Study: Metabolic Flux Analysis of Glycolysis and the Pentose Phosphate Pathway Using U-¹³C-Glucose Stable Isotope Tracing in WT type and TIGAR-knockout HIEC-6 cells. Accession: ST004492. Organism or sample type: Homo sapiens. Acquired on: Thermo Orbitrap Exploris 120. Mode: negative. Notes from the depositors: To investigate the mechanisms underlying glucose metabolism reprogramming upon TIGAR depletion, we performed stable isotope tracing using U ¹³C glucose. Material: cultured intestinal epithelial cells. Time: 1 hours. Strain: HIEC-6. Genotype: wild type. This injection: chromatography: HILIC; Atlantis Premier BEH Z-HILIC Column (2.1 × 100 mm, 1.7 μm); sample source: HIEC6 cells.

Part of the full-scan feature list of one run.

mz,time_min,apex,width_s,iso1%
99.926,0.77,2.3e5,50,-
101.061,0.77,3.4e5,2,-
137.024,0.77,1.9e5,4,-
168.989,0.78,1.3e6,5,-
497.167,0.78,2.2e5,18,-
115.076,0.78,2.1e5,5,-
101.061,0.79,3.3e5,11,-
285.126,0.79,2.9e5,7,18
154.947,0.79,2.8e5,16,-
158.939,0.80,1.7e6,2,-
141.017,0.80,1.2e6,1,-
116.972,0.80,1.7e5,13,-
235.974,0.81,1.2e6,5,-
165.837,0.82,4.3e5,18,-
172.958,0.82,2.3e5,33,-
111.020,0.83,2.6e5,3,-
141.017,0.84,1.3e6,3,-
161.914,0.84,2.6e5,40,-
73.029,0.85,3.3e5,11,-
118.927,0.85,2.4e5,2,-
119.947,0.85,2.9e5,6,-
129.056,0.85,2.0e5,8,-
233.897,0.87,3.4e5,2,-
186.847,0.87,2.4e5,2,-
232.859,0.87,1.0e6,1,-
209.853,0.87,5.9e5,2,-
157.901,0.87,2.0e5,2,-
211.850,0.87,1.7e5,2,-
168.989,0.88,1.2e6,4,-
135.895,0.88,3.4e5,2,-
235.974,0.90,1.2e6,5,-
234.976,0.90,9.1e5,5,-
154.947,0.90,2.7e5,6,-
118.927,0.90,2.4e5,2,-
149.061,0.91,2.1e5,5,-
168.067,0.91,2.5e5,1,-
158.939,0.92,1.7e6,2,-
150.056,0.92,4.2e5,1,-
135.895,0.92,3.5e5,3,-
119.947,0.92,3.0e5,2,-
235.974,0.93,1.2e6,1,-
141.017,0.94,1.3e6,7,-
234.976,0.94,8.7e5,1,-
168.989,0.94,1.2e6,5,-
150.056,0.95,1.1e6,4,10
166.051,0.95,7.5e5,4,-
118.927,0.95,2.7e5,3,-
234.976,0.96,9.4e5,4,-
267.992,0.97,2.6e5,5,-
169.070,0.97,1.7e5,5,-
114.934,0.98,3.3e5,2,-
194.906,0.99,1.5e6,2,-
73.029,0.99,3.2e5,4,-
141.017,1.00,1.2e6,2,-
146.966,1.02,6.9e5,20,-
165.837,1.02,3.5e5,11,-
158.082,1.02,3.6e5,3,9
119.947,1.02,3.1e5,5,-
183.066,1.03,3.6e5,1,-
194.906,1.03,1.5e6,2,-
234.976,1.03,8.9e5,4,-
73.029,1.03,3.3e5,2,-
118.927,1.03,2.4e5,4,-
168.989,1.04,1.3e6,3,-
141.017,1.05,1.3e6,4,-
194.906,1.05,1.5e6,1,-
101.061,1.05,4.0e5,4,-
135.895,1.06,3.7e5,8,-
183.060,1.06,1.7e5,4,-
162.077,1.07,2.6e5,3,-
168.989,1.08,1.2e6,2,-
136.892,1.08,1.3e6,19,-
241.025,1.08,2.8e5,4,-
316.890,1.08,2.6e5,7,-
118.927,1.08,2.3e5,3,-
290.026,1.08,2.2e5,4,-
353.049,1.08,1.2e6,7,23
117.929,1.08,8.8e5,1,-
205.048,1.08,6.2e5,5,12
265.069,1.08,2.5e5,4,17
369.054,1.08,1.9e5,5,-
433.086,1.09,3.0e5,3,23
217.854,1.09,2.3e5,5,-
203.002,1.09,1.9e5,2,-
275.960,1.09,1.8e5,5,-
194.906,1.09,1.7e6,9,-
268.044,1.09,1.1e6,4,-
216.854,1.09,9.5e5,7,-
389.122,1.09,9.1e5,3,20
287.051,1.09,7.1e5,5,13
411.104,1.09,4.0e5,3,27
264.981,1.09,3.4e5,4,15
263.007,1.09,3.0e5,5,-
300.005,1.09,2.9e5,4,16
283.991,1.09,2.3e5,4,22
160.936,1.10,8.4e5,1,-
202.079,1.10,6.7e5,9,15
203.087,1.10,4.4e5,5,-
322.984,1.10,4.1e5,4,-
114.949,1.10,3.4e5,18,-
283.995,1.10,1.8e5,4,28
101.061,1.11,5.4e5,5,-
73.029,1.11,3.4e5,5,-
303.025,1.11,2.0e5,5,-
299.007,1.11,1.9e5,4,-
619.289,1.11,2.8e5,33,-
135.895,1.12,4.3e5,5,-
235.974,1.13,1.3e6,11,-
234.976,1.13,8.7e5,3,-
522.284,1.13,2.1e5,32,-
141.017,1.13,1.3e6,5,-
117.929,1.13,8.4e5,2,-
146.966,1.13,5.2e5,3,-
235.974,1.14,1.2e6,1,-
158.939,1.15,1.5e6,1,-
134.047,1.16,3.4e5,3,-
168.989,1.17,1.2e6,3,-
158.939,1.18,1.5e6,2,2
141.017,1.18,1.4e6,2,-
119.947,1.18,3.2e5,2,-
73.029,1.18,3.1e5,6,-
168.989,1.19,1.2e6,1,-
134.047,1.19,4.3e5,3,-
135.895,1.19,2.9e5,8,-
117.929,1.19,8.7e5,9,-
146.966,1.19,6.6e5,8,-
172.958,1.19,2.3e5,25,-
119.947,1.20,3.3e5,4,-
168.989,1.21,1.2e6,1,-
135.012,1.21,4.2e5,1,-
165.837,1.22,2.6e5,4,-
135.012,1.22,5.8e5,3,5
158.939,1.23,1.6e6,5,-
167.931,1.23,2.0e5,1,-
134.047,1.23,3.5e5,4,-
168.989,1.24,1.1e6,2,-
167.932,1.24,2.9e5,2,-
84.951,1.25,6.7e5,2,-
600.324,1.25,3.4e5,39,-
120.032,1.25,2.0e5,4,-
168.989,1.26,1.1e6,1,-
119.947,1.27,2.7e5,1,-
194.906,1.27,1.3e6,3,-
118.927,1.27,2.0e5,2,-
159.939,1.28,4.2e5,6,-
73.029,1.28,3.1e5,1,-
599.320,1.29,1.1e6,37,-
194.906,1.30,1.5e6,4,-
119.947,1.30,3.2e5,2,-
133.992,1.31,2.9e5,2,-
92.928,1.31,1.7e5,4,-
141.017,1.31,1.4e6,3,-
163.840,1.31,2.5e5,1,-
181.051,1.32,1.9e5,5,-
112.986,1.33,1.7e5,13,-
119.947,1.33,3.3e5,2,-
168.989,1.34,1.1e6,4,-
234.976,1.34,1.0e6,16,-
597.305,1.34,4.0e5,30,-
226.830,1.35,5.4e5,2,-
73.029,1.35,3.0e5,5,-
198.088,1.36,1.3e6,4,10
141.017,1.36,1.3e6,3,-
136.892,1.36,7.4e5,4,-
119.947,1.36,3.4e5,6,-
114.949,1.36,2.6e5,18,-
243.062,1.37,1.5e6,3,10
114.934,1.37,3.6e5,2,-
158.939,1.38,1.6e6,5,-
235.974,1.38,1.4e6,18,-
279.039,1.38,5.9e5,3,11
159.939,1.38,4.4e5,2,-
118.927,1.38,2.4e5,6,-
200.056,1.38,2.1e5,3,11
101.061,1.38,2.7e5,5,-
159.939,1.39,3.9e5,2,7
135.031,1.40,1.5e6,3,6
142.925,1.40,2.1e5,11,-
220.009,1.40,1.9e5,3,-
118.927,1.40,2.3e5,1,-
234.957,1.41,1.8e5,3,-
192.067,1.41,1.7e5,2,-
168.989,1.41,1.1e6,3,-
234.976,1.41,1.0e6,1,-
73.029,1.41,2.8e5,8,-
172.958,1.41,2.0e5,4,-
136.892,1.42,6.7e5,9,-
121.030,1.43,9.8e5,2,-
172.958,1.43,2.0e5,2,-
168.989,1.43,1.0e6,1,-
112.052,1.43,7.7e5,4,4
154.947,1.44,2.9e5,24,-
194.906,1.44,1.5e6,7,-
141.017,1.44,1.3e6,3,-
192.067,1.44,2.7e5,3,-
121.030,1.45,1.0e6,2,8
114.934,1.45,3.8e5,3,-
117.929,1.45,8.5e5,8,-
101.061,1.45,2.4e5,2,-
141.017,1.46,1.4e6,1,-
